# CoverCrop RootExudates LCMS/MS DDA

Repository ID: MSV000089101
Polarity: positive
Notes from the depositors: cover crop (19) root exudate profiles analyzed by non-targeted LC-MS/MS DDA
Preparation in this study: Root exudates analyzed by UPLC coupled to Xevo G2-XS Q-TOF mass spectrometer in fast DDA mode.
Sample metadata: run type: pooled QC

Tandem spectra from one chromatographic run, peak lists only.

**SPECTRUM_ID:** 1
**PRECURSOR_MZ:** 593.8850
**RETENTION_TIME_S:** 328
Ion m/z,Relative intensity
114.093,58.79
128.073,14.70
210.144,14.70
228.168,38.35
342.238,15.42
351.753,32.98
388.027,13.98
399.784,14.70
408.291,31.91
408.785,15.05
414.795,25.44
438.309,54.49
463.314,25.44
464.269,19.71
464.827,100.00
465.319,28.52
473.354,22.94
473.858,17.20
503.862,26.17
521.372,84.91
521.718,15.42
521.868,61.28
529.889,21.86
544.368,14.70
577.311,15.77
584.888,31.47
585.903,21.51
585.923,23.30

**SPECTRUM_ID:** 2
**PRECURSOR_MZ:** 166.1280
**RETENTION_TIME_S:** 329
Ion m/z,Relative intensity
70.067,4.72
77.042,4.24
79.050,7.07
79.056,22.64
80.050,7.78
81.064,5.19
84.961,100.00
87.107,6.60
91.056,4.72
92.063,8.73
93.066,10.38
94.067,10.38
95.051,6.60
105.067,8.97
106.075,4.48
107.075,6.60
107.083,5.66
108.085,5.19
109.085,6.84
109.105,10.38
113.040,5.19
119.082,5.90
120.079,6.60
120.085,5.43
121.036,4.95
121.103,14.86
122.064,10.61
122.106,4.48
123.107,5.66
132.043,4.24
139.050,4.72
140.055,6.37
140.070,4.48

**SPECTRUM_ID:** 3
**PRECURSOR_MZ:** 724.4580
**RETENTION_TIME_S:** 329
Ion m/z,Relative intensity
89.058,7.93
99.087,4.87
133.087,44.75
133.094,14.59
177.113,46.83
187.136,7.21
221.143,5.77
295.169,5.95
325.096,5.41
337.217,5.05
352.175,5.23
371.229,11.55
381.257,6.13
388.218,5.23
407.249,7.21
418.150,6.13
437.340,10.46
459.292,6.13
460.291,7.04
501.235,5.41
566.828,4.87
595.373,8.12
604.910,6.68
620.414,7.04
660.216,8.30
660.953,6.85
677.333,5.05
684.743,5.77
690.109,7.21
690.431,9.74
707.440,100.00
707.462,35.35
708.289,5.77
708.326,4.87
708.450,13.95
708.470,27.22

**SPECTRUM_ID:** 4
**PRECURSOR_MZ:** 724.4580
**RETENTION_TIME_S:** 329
Ion m/z,Relative intensity
89.064,18.91
99.076,11.53
99.081,14.98
133.083,40.02
133.090,48.51
161.118,9.84
175.095,21.03
207.106,9.84
221.139,10.18
231.159,15.60
244.087,11.87
265.163,12.88
327.206,24.75
351.022,11.19
381.237,9.84
448.108,18.65
505.616,9.16
553.248,10.51
563.228,26.11
567.930,10.18
579.291,9.50
585.413,9.84
595.238,15.60
600.284,16.62
633.378,9.50
669.973,10.18
680.219,12.55
698.723,9.84
701.369,12.55
707.439,94.30
707.468,20.01
708.427,23.73
708.462,35.95
714.985,18.99
719.493,11.53
724.450,100.00

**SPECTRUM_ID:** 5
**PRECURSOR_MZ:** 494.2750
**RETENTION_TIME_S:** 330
Ion m/z,Relative intensity
73.034,21.09
80.051,72.87
80.057,26.52
86.062,19.05
89.054,24.82
89.061,100.00
89.067,39.33
96.086,29.92
102.068,72.79
114.091,27.39
124.082,32.02
133.087,96.60
146.095,46.24
166.134,19.05
173.085,25.85
195.127,19.05
196.114,25.85
201.060,27.21
213.196,19.72
228.159,23.12
261.860,19.05
270.213,18.37
274.126,44.90
295.244,20.41
316.163,18.37
322.251,32.65
337.265,40.81
351.414,29.25
379.202,40.81
403.053,30.61
431.869,33.32
444.320,38.78
454.969,21.76
476.195,29.25
476.290,29.25
489.756,59.84

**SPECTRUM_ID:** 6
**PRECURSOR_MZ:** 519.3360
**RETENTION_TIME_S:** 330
Ion m/z,Relative intensity
96.083,23.91
103.041,73.20
114.095,57.97
133.092,100.00
144.075,34.07
149.021,34.80
210.158,23.15
228.098,42.76
228.168,53.63
235.127,32.62
238.152,23.18
242.173,23.91
248.095,61.57
253.156,23.18
273.063,29.71
333.276,57.24
357.708,35.49
360.260,28.98
376.162,30.44
376.685,28.98
377.727,21.74
381.809,26.09
418.946,23.18
428.681,28.98
429.662,22.46
429.719,64.48
434.358,29.71
453.342,29.71
463.817,27.53
469.813,37.67
498.301,80.41
501.153,32.62
507.297,24.64

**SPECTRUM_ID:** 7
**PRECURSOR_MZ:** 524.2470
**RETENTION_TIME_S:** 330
Ion m/z,Relative intensity
114.092,100.00
133.081,25.64
179.106,31.64
190.096,24.79
199.146,26.49
213.198,35.06
242.144,24.79
282.052,30.76
312.263,80.35
317.215,35.06
333.769,31.64
340.136,28.22
358.055,43.60
368.320,35.06
374.288,27.34
395.214,34.18
395.260,52.98
396.184,30.76
435.343,46.91
444.287,29.91
444.839,26.49
452.328,35.91
462.211,26.49
467.337,64.97
480.187,28.22
502.241,25.64
513.368,52.13

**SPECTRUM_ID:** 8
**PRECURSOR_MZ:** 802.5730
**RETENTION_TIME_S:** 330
Ion m/z,Relative intensity
181.087,1.02
315.127,0.87
337.225,0.60
375.242,0.74
427.092,0.74
457.177,0.60
461.188,0.63
469.205,0.63
495.218,0.79
516.376,0.76
525.150,0.74
549.651,0.63
553.917,0.97
557.811,1.29
565.868,0.87
576.401,1.37
586.030,0.66
588.417,0.63
592.953,0.66
603.761,1.76
634.272,0.66
644.310,0.95
653.424,1.08
659.256,0.66
680.457,0.68
719.897,1.39
748.174,0.60
751.784,0.81
753.011,0.60
760.387,0.63
775.037,0.81
785.439,1.00
791.058,0.81
795.060,0.81
802.576,100.00

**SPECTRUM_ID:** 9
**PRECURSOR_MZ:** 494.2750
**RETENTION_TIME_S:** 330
Ion m/z,Relative intensity
58.047,9.86
73.031,14.28
80.052,20.41
86.102,9.56
87.044,17.35
89.059,83.20
102.069,31.30
111.071,11.22
124.079,57.47
133.086,100.00
146.092,20.41
155.106,15.31
196.171,10.55
225.162,12.93
248.171,9.86
254.218,12.59
266.196,9.52
297.906,23.47
322.742,11.22
325.197,9.86
328.746,13.61
337.148,12.93
350.108,23.47
375.243,10.88
377.181,13.94
404.209,14.62
406.206,27.88
412.121,17.35
413.176,11.22
422.303,11.22
436.265,24.49
440.295,13.94
444.079,10.88
459.810,12.24
476.219,16.32
494.281,26.68

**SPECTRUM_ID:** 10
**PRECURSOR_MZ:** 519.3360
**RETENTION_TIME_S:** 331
Ion m/z,Relative intensity
128.067,30.11
133.092,36.90
144.072,56.31
153.078,34.95
181.067,34.95
187.052,30.11
210.157,61.18
217.114,64.12
229.148,40.78
245.192,34.95
262.077,41.77
263.125,43.69
265.111,33.02
270.051,56.31
277.237,34.95
323.176,33.98
339.766,35.94
344.259,45.64
357.756,33.02
359.229,51.47
378.102,30.11
378.168,100.00
384.195,49.52
385.939,46.60
399.005,49.52
411.666,45.64
476.212,47.60
480.091,29.13
498.346,51.47

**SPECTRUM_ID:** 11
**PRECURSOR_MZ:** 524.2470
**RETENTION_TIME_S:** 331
Ion m/z,Relative intensity
114.091,81.05
114.100,65.54
165.094,91.36
209.175,89.64
222.076,67.26
247.104,56.90
265.170,56.90
266.070,70.69
282.728,81.05
324.766,100.00
350.227,72.41
359.766,56.90
362.097,91.52
368.742,79.28
409.169,56.90
441.728,79.28
459.351,77.56
467.321,100.00
480.213,65.54
497.290,74.13
502.744,67.26

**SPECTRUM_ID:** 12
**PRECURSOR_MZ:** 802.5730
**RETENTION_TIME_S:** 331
Ion m/z,Relative intensity
71.048,0.66
326.237,0.66
413.126,0.71
441.339,0.63
453.052,0.63
464.106,0.79
469.186,0.68
519.781,1.11
530.188,2.29
558.521,1.03
565.169,1.26
566.053,0.71
577.270,0.68
613.794,1.24
635.316,0.74
636.005,0.63
638.594,0.63
648.725,1.03
649.258,2.19
654.603,1.24
668.451,0.63
675.988,0.76
706.131,0.66
722.276,1.50
729.136,0.76
732.424,1.00
767.372,0.68
771.996,0.66
781.525,0.63
781.990,0.82
783.565,0.74
794.396,1.24
794.535,0.66
795.579,0.76
802.576,100.00

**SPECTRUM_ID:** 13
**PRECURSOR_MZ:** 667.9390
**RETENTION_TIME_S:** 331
Ion m/z,Relative intensity
133.089,32.76
177.120,55.61
187.086,35.27
237.071,42.82
356.230,35.27
362.651,32.76
368.282,34.02
374.261,60.47
394.232,37.80
413.192,34.02
418.229,35.27
429.126,68.04
511.379,39.06
525.421,35.27
529.918,52.94
536.199,100.00
537.539,42.82
545.328,46.63
545.401,46.63
546.315,37.80
561.864,35.27
567.916,34.02
576.454,36.55
581.889,40.31
581.952,34.02
585.377,65.53
590.355,37.80
594.402,52.94
615.865,40.31
631.959,47.88
645.985,39.06
646.984,83.14
657.649,41.57
659.917,32.76

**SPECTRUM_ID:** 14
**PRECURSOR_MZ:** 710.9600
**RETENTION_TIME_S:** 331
Ion m/z,Relative intensity
112.081,100.00
227.106,47.94
291.206,60.28
311.186,35.61
354.286,41.11
413.308,57.54
425.221,53.45
427.189,97.30
436.932,53.45
452.857,61.67
457.798,54.80
463.107,47.94
517.807,56.19
523.126,35.61
528.229,78.10
557.620,34.25
575.015,34.25
612.055,38.37
613.858,34.25
635.476,49.33
637.797,80.83
639.225,52.06
639.461,35.61
648.575,86.35
648.707,45.20
653.961,32.88
656.958,34.25
660.924,35.61
663.396,35.61
680.810,53.45
681.844,35.61
681.987,52.06
693.338,45.20
693.492,32.88
696.938,49.33
702.946,45.20

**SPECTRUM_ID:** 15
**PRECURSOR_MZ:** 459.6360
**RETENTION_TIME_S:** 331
Ion m/z,Relative intensity
100.045,9.73
112.112,17.33
114.091,100.00
121.110,10.03
155.131,15.81
166.131,19.65
209.163,13.07
210.151,40.53
213.200,19.20
213.209,10.44
220.190,22.58
249.077,13.38
260.095,10.03
276.729,15.81
297.060,10.94
301.235,17.03
314.145,13.68
319.191,10.03
322.251,13.73
323.240,42.26
324.757,11.86
325.199,11.86
326.295,14.59
332.229,14.59
359.728,12.77
359.750,11.55
360.285,14.89
372.142,12.16
378.184,13.07
378.671,17.63
411.116,13.07
422.942,10.94
435.348,10.03
446.850,16.11
454.343,11.55
456.391,13.99

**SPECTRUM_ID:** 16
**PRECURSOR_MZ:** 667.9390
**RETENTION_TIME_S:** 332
Ion m/z,Relative intensity
89.059,26.08
225.050,29.57
297.256,23.48
299.087,25.22
330.395,26.08
335.191,26.95
337.125,21.74
340.191,22.60
379.117,30.42
414.703,26.08
450.314,32.17
453.345,57.38
464.548,23.48
506.026,23.48
508.304,34.78
508.465,25.22
523.962,23.48
524.870,26.08
547.286,26.08
554.889,100.00
559.231,40.87
588.316,22.60
588.402,25.22
609.196,22.60
620.376,30.42
621.086,26.08
624.444,23.48
629.882,34.78
632.564,25.22
638.487,29.57
646.414,25.22
646.986,37.38
649.290,24.34
650.408,25.22
652.335,39.99
655.490,23.48

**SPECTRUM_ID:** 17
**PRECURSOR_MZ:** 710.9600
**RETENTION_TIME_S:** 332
Ion m/z,Relative intensity
178.120,0.83
294.100,1.06
327.205,0.73
327.913,0.76
347.097,0.73
351.192,0.61
383.860,0.61
420.779,0.83
433.209,1.16
448.659,0.63
468.342,0.71
514.708,0.68
515.221,0.63
527.861,0.76
540.310,0.66
545.050,3.36
567.290,0.68
572.416,0.98
620.322,0.93
631.596,0.88
640.906,0.61
647.451,3.01
648.475,1.01
650.491,1.14
652.306,0.68
653.959,1.14
661.432,0.76
668.513,2.63
679.893,0.61
680.900,0.71
681.878,2.63
694.498,0.83
697.398,0.68
702.254,0.66
703.137,0.96
710.970,100.00

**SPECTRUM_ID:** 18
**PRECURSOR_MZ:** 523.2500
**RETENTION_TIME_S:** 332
Ion m/z,Relative intensity
114.098,100.00
210.159,76.39
216.113,30.71
220.183,23.62
240.172,33.06
275.155,34.64
279.208,34.64
291.198,22.05
297.946,45.66
301.063,32.30
323.228,30.71
340.119,22.05
341.246,27.55
392.843,24.41
436.296,32.30
441.232,32.30
451.148,23.62
451.860,33.85
454.332,24.41
455.090,25.98
480.983,25.98
488.262,25.98
489.252,27.55
494.249,32.46
494.272,54.62
495.236,23.62
495.283,68.52
501.333,26.78
506.136,23.62
518.350,53.55

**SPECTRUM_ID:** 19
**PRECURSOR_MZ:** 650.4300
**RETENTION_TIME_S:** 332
Ion m/z,Relative intensity
313.164,12.59
324.178,11.62
339.165,11.87
408.279,17.67
415.772,21.06
455.335,13.56
455.825,10.17
465.335,13.80
473.333,17.19
473.850,15.01
489.292,9.44
500.091,11.38
515.323,9.93
521.349,27.84
521.375,100.00
521.860,31.48
522.371,22.03
529.859,11.97
529.881,28.70
551.938,9.20
570.735,16.47
577.905,60.95
577.924,18.18
578.405,66.17
578.919,30.98
584.912,35.84
585.411,36.30
587.932,25.42
600.633,10.41
632.379,9.20
641.264,14.76
641.436,53.37
641.457,26.96
641.934,31.01
641.954,18.24
642.935,10.17

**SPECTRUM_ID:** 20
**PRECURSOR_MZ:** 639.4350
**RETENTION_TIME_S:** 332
Ion m/z,Relative intensity
114.094,21.97
228.164,45.47
245.193,18.88
269.220,16.57
316.700,18.11
341.253,23.94
342.248,35.08
354.247,28.52
358.279,57.44
435.338,26.98
437.846,25.77
438.355,26.58
453.832,36.14
454.332,43.55
455.335,26.21
483.225,16.96
510.383,20.02
522.230,18.11
547.098,16.96
557.908,26.98
566.926,100.00
567.409,32.77
567.425,47.80
567.919,23.50
574.436,17.34
588.851,41.24
591.030,18.50
593.313,23.13
621.942,19.65
622.882,18.88
630.439,56.03
630.460,42.32
630.945,65.18
630.965,35.01
631.438,18.11
639.428,96.92

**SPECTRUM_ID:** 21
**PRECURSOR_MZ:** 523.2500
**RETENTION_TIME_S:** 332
Ion m/z,Relative intensity
171.118,46.83
323.266,56.95
332.747,41.76
353.141,48.09
363.989,50.61
369.287,73.37
369.856,45.57
390.970,72.14
395.258,82.29
395.348,48.09
396.319,49.35
412.264,80.99
420.682,54.43
423.719,45.57
433.001,59.47
436.068,41.76
437.179,54.43
463.806,54.43
471.286,87.33
480.325,51.87
493.138,45.57
494.279,73.84
494.783,100.00
499.846,43.02
515.246,41.76

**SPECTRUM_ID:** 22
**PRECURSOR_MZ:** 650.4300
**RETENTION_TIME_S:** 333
Ion m/z,Relative intensity
114.093,13.69
179.156,14.34
182.160,14.34
228.160,25.65
267.147,10.98
322.257,10.98
337.212,9.41
341.237,9.19
394.205,11.43
408.283,25.77
415.265,10.31
415.787,11.88
416.804,14.12
464.829,24.18
465.316,9.86
521.370,68.58
521.863,21.53
526.276,9.86
528.356,11.31
530.889,9.41
568.472,10.53
568.921,15.69
575.403,9.64
577.407,15.91
577.911,62.06
577.950,9.19
578.415,100.00
578.435,28.29
578.907,15.02
578.935,11.20
585.398,26.23
588.180,10.98
589.411,10.53
641.434,68.32
641.457,28.45
641.938,43.03

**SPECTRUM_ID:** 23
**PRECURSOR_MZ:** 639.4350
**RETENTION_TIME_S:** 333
Ion m/z,Relative intensity
210.152,14.51
268.220,28.41
333.779,22.98
341.246,34.77
342.255,17.83
358.281,30.23
397.298,15.72
398.304,26.29
444.826,26.26
444.843,47.51
453.846,17.83
454.327,62.27
454.358,26.00
457.259,26.00
463.115,23.27
471.372,21.46
493.700,16.62
501.394,27.51
510.363,13.90
510.395,36.57
510.879,32.96
558.419,14.81
566.909,29.88
567.412,48.50
567.930,15.42
573.899,24.19
574.383,13.90
575.425,23.27
580.299,23.58
604.418,13.30
618.320,13.00
621.951,13.30
630.455,100.00
630.942,53.58
630.960,29.25
631.457,28.12

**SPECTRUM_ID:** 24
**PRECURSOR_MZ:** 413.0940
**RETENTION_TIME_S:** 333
Ion m/z,Relative intensity
100.084,30.54
111.047,19.45
112.114,40.78
114.091,72.91
115.010,18.75
121.100,21.52
135.090,31.93
146.137,21.52
156.126,100.00
159.129,18.75
160.103,22.91
172.076,29.17
176.079,18.05
176.106,23.61
193.162,26.39
196.173,20.83
196.182,21.52
202.170,40.98
209.168,25.70
213.193,22.22
229.160,20.83
266.211,20.14
271.119,30.54
291.092,30.54
309.259,38.89
314.142,46.52
314.178,19.45
316.175,18.75
323.216,20.14
331.197,54.17
338.159,24.30
341.212,34.02
351.224,50.70
376.264,21.52
395.194,34.72
396.270,20.14

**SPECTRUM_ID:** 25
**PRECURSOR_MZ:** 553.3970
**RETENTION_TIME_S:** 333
Ion m/z,Relative intensity
114.094,100.00
209.164,19.10
210.147,22.27
223.144,16.58
228.164,23.07
243.184,29.15
266.213,16.22
268.218,36.91
269.724,17.66
300.265,26.66
313.241,28.12
324.759,16.22
326.005,19.10
333.273,31.01
341.241,22.83
341.262,18.02
359.780,16.22
373.304,27.03
390.309,20.18
424.834,25.95
439.376,17.24
453.669,20.18
453.827,19.82
467.348,19.10
481.356,28.88
496.831,18.02
515.791,20.18
535.339,26.32
545.928,20.54

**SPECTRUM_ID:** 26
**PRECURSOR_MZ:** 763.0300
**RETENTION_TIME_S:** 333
Ion m/z,Relative intensity
133.083,2.32
224.128,1.73
227.176,2.32
370.197,1.53
381.210,1.38
407.140,1.53
454.318,1.63
471.755,3.11
521.885,1.73
533.084,2.12
577.943,2.32
590.350,1.53
623.379,1.53
633.966,5.66
634.950,2.02
641.459,1.73
642.980,1.88
652.971,3.36
665.037,1.68
679.269,1.73
681.967,2.96
691.007,5.68
691.493,4.00
697.988,1.33
698.010,2.40
698.984,1.43
720.405,1.68
733.951,2.42
746.288,1.92
754.025,2.91
754.506,2.08
754.528,5.18
755.040,3.36
756.029,2.22
757.785,2.42
763.038,100.00

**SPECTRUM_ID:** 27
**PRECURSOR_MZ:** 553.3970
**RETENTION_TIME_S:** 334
Ion m/z,Relative intensity
114.090,94.82
114.099,55.02
155.129,47.85
227.177,100.00
228.164,49.28
232.104,50.72
241.154,44.30
268.210,64.27
275.201,37.86
278.193,37.14
279.204,34.99
323.233,68.02
323.246,33.39
324.752,42.15
333.262,43.34
333.278,82.46
340.256,33.57
353.215,40.71
368.285,47.85
381.299,35.71
384.250,31.42
389.819,38.56
390.308,34.29
397.309,38.56
416.746,44.30
431.281,49.28
439.375,64.27
447.671,42.86
460.349,52.15
481.338,33.53
481.869,58.97
488.368,52.15
490.399,32.14
500.266,40.81
544.915,87.88
549.415,41.43

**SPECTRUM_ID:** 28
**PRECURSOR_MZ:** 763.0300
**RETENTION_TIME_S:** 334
Ion m/z,Relative intensity
220.057,1.74
269.104,1.19
289.138,2.42
296.201,2.54
330.007,1.23
341.120,1.44
341.243,2.86
341.257,1.59
363.136,3.31
426.094,2.33
429.906,1.19
470.325,2.08
527.664,1.27
555.427,3.09
566.299,2.20
577.411,3.48
604.827,1.44
620.818,1.36
634.465,2.33
643.001,1.74
645.237,1.27
690.998,1.61
691.022,3.24
691.507,1.78
698.506,2.93
700.012,1.36
724.029,1.53
736.720,1.40
742.259,2.42
746.512,1.31
754.012,1.51
754.033,1.24
754.537,5.89
755.036,5.64
755.513,3.39
763.037,100.00

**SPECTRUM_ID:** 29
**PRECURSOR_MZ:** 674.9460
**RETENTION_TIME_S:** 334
Ion m/z,Relative intensity
308.126,56.06
312.172,48.48
333.181,37.87
397.271,46.97
428.011,53.03
454.254,39.39
459.721,39.39
461.371,62.13
466.801,89.39
479.390,40.90
480.341,62.13
507.667,45.45
511.318,45.45
538.833,39.39
540.078,45.45
541.313,39.39
548.683,100.00
568.016,54.55
576.246,62.13
576.295,42.42
579.371,46.97
584.258,42.42
598.324,39.39
612.477,50.00
621.363,53.03
631.345,45.45
632.833,37.87
651.956,77.26
656.442,42.42
657.450,95.45
661.708,50.00

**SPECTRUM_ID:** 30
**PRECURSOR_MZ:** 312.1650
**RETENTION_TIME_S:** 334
Ion m/z,Relative intensity
79.056,6.77
107.051,5.97
123.119,6.99
125.068,3.21
135.080,4.13
136.076,100.00
139.083,5.73
144.050,4.36
173.106,3.67
178.126,4.02
181.093,3.44
186.129,3.21
188.007,3.90
193.124,4.70
197.057,3.44
218.157,21.89
218.171,3.78
230.118,9.86
230.130,4.36
243.047,6.42
254.151,3.33
265.164,3.67
266.167,4.02
267.158,3.10
283.187,3.33

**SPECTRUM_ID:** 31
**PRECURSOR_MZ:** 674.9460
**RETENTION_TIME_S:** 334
Ion m/z,Relative intensity
267.106,18.93
345.143,18.93
348.106,25.00
362.146,21.98
363.136,18.93
379.257,22.73
380.283,19.70
406.806,25.00
418.191,25.00
435.346,22.73
438.101,26.52
457.141,18.93
460.844,18.93
477.722,19.70
517.908,46.21
518.864,40.91
521.581,27.27
542.574,23.48
554.569,22.73
554.906,26.52
557.800,22.73
566.450,27.27
574.988,21.98
585.811,39.41
588.747,20.45
598.912,21.21
617.042,33.34
645.079,18.18
649.997,21.21
653.460,18.93
656.364,28.79
661.200,18.18
661.672,25.00
665.998,43.95
666.508,100.00

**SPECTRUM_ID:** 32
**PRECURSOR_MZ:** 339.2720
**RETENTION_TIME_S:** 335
Ion m/z,Relative intensity
81.075,3.96
120.081,3.20
147.118,3.59
177.165,3.04
222.185,100.00
222.199,16.35
223.191,9.45
239.213,8.01
240.196,39.01
241.200,11.15
257.220,12.63
257.231,7.53

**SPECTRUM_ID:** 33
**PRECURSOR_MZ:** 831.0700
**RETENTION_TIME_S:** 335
Ion m/z,Relative intensity
367.150,0.56
379.212,0.78
462.225,0.50
563.473,0.56
632.186,0.61
664.964,0.59
667.452,0.67
687.024,1.02
692.075,0.63
788.394,0.52
790.473,0.69
791.839,0.57
828.786,0.52
831.071,100.00

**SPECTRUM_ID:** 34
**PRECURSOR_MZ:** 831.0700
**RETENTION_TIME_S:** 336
Ion m/z,Relative intensity
426.277,0.76
651.445,0.64
752.029,0.50
813.404,0.54
825.290,0.64
831.072,100.00

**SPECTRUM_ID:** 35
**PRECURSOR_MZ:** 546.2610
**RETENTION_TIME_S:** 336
Ion m/z,Relative intensity
114.090,100.00
114.100,47.74
151.078,13.32
154.124,16.87
187.112,25.76
196.169,19.09
220.181,18.20
228.156,18.20
264.167,13.77
267.724,15.10
284.216,17.76
295.201,27.08
319.737,13.77
324.759,40.85
333.284,27.98
333.769,24.86
359.269,18.64
367.787,14.20
378.967,18.64
381.804,14.20
382.950,17.76
425.338,34.64
460.688,25.31
465.300,16.42
471.379,19.98
491.813,44.86
502.420,15.54
505.036,14.65
516.274,25.31
525.867,69.28

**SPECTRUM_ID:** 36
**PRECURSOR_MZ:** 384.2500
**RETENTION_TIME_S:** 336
Ion m/z,Relative intensity
81.054,5.58
114.091,21.50
134.101,3.56
155.130,13.89
164.144,8.66
171.001,4.14
178.124,3.68
199.183,3.68
210.153,6.97
212.177,8.79
220.188,3.68
221.198,6.41
225.055,5.70
240.142,5.34
240.211,13.42
253.143,4.75
256.215,4.39
266.183,5.34
267.155,100.00
268.142,7.04
268.156,9.94
281.183,4.16
284.184,70.41
285.096,4.39
285.119,3.92
285.134,5.22
285.181,7.84
302.166,8.86
303.155,7.24
327.308,6.17
336.199,6.65
349.225,7.48
366.122,4.39
366.256,93.70
367.262,13.10
384.249,9.43

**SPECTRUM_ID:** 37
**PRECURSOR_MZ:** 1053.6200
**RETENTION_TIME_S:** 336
Ion m/z,Relative intensity
488.237,3.12
553.292,2.59
601.973,2.26
632.441,2.59
646.932,2.16
648.608,2.26
666.094,2.16
709.732,3.02
728.101,3.23
736.672,3.88
746.314,2.37
762.467,4.20
783.317,2.59
809.353,2.91
817.152,2.16
837.559,2.26
844.963,2.59
847.397,2.26
853.889,5.06
873.666,3.88
875.863,2.26
910.635,3.12
917.229,2.16
938.212,2.80
955.790,3.99
969.241,2.26
1005.366,2.69
1015.380,2.48
1016.562,2.59
1023.484,2.26
1032.492,2.59
1036.038,3.23
1037.098,2.91
1044.693,2.26
1048.577,2.26
1053.627,100.00

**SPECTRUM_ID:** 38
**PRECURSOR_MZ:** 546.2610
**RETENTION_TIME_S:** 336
Ion m/z,Relative intensity
114.092,59.75
127.079,43.89
160.085,50.00
169.055,41.47
196.167,40.25
233.183,73.16
234.106,87.79
237.146,57.33
238.171,45.12
268.211,69.06
268.221,77.29
281.100,59.75
305.128,43.89
314.163,48.77
324.230,46.35
340.253,40.25
341.236,47.43
341.253,58.27
372.044,87.79
381.305,40.25
392.789,42.70
395.286,78.03
416.326,42.70
422.349,47.58
425.350,40.25
432.299,52.46
449.333,40.25
450.660,54.88
451.008,100.00
453.257,41.47
485.237,59.64
525.857,48.77
526.464,56.11

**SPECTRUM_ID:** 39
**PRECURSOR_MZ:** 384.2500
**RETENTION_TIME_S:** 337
Ion m/z,Relative intensity
69.070,4.94
69.074,9.67
98.101,6.03
109.112,6.03
113.112,4.82
114.091,14.67
114.101,8.90
137.042,4.82
141.101,7.37
147.088,5.70
155.125,19.49
155.135,4.69
161.110,7.37
164.150,4.69
172.040,6.17
175.070,5.09
204.154,5.36
213.201,7.10
241.150,4.56
246.178,5.23
249.129,5.09
267.154,100.00
268.135,7.51
268.166,17.42
273.074,4.56
284.179,46.46
285.180,13.54
299.096,5.09
299.105,5.90
302.212,9.38
325.127,7.51
327.121,5.09
349.236,5.23
366.259,91.21
367.251,8.58
367.263,5.36

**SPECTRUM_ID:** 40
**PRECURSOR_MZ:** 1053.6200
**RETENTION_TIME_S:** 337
Ion m/z,Relative intensity
358.175,5.70
531.389,16.79
575.299,6.30
610.240,5.99
615.873,8.39
656.779,10.79
681.300,5.70
731.196,7.20
774.452,5.99
776.581,8.10
806.058,7.79
820.754,5.99
825.725,8.69
868.298,5.70
878.278,5.99
882.212,5.99
900.338,5.70
927.340,6.60
945.171,5.99
954.238,6.60
994.054,5.99
1005.331,8.10
1018.693,5.99
1019.250,13.19
1021.461,20.08
1022.045,7.49
1023.417,14.99
1026.658,7.49
1036.401,10.79
1037.402,7.49
1037.447,5.99
1041.948,8.69
1046.373,6.60
1046.849,7.79
1049.425,11.09
1053.630,100.00
